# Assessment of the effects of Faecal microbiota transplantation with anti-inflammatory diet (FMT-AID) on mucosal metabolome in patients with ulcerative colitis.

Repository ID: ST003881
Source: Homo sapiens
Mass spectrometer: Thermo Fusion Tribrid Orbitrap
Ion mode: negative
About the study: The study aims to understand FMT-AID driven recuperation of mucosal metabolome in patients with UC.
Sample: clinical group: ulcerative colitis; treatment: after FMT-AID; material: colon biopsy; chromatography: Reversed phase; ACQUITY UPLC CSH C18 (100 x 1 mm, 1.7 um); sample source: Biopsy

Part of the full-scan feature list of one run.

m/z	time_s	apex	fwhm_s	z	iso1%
171.9469	802	7.7e3	30	-	-
393.8497	804	6.9e3	22	-	-
79.9572	804	6.4e3	23	-	-
307.8962	806	6.5e3	9	-	-
185.0931	806	5.6e3	12	-	-
379.8209	808	7.0e3	11	-	-
574.7601	808	5.7e3	32	-	-
90.9936	809	4.1e4	16	-	-
105.0191	811	1.1e4	45	-	-
396.8914	811	5.8e3	16	-	-
275.0176	811	5.5e3	18	-	-
91.2349	815	7.6e3	25	-	-
184.8897	815	6.8e3	9	-	-
111.0450	815	6.3e3	25	-	-
176.0352	817	6.0e3	43	-	-
123.0279	820	5.2e3	9	-	-
181.9765	820	4.9e3	11	-	-
91.0130	822	3.3e4	7	-	-
105.0189	822	1.7e4	12	-	-
232.0594	822	6.2e3	18	-	-
91.0051	829	4.0e4	36	-	-
229.0119	829	5.3e3	18	-	-
90.9933	831	2.7e4	16	-	-
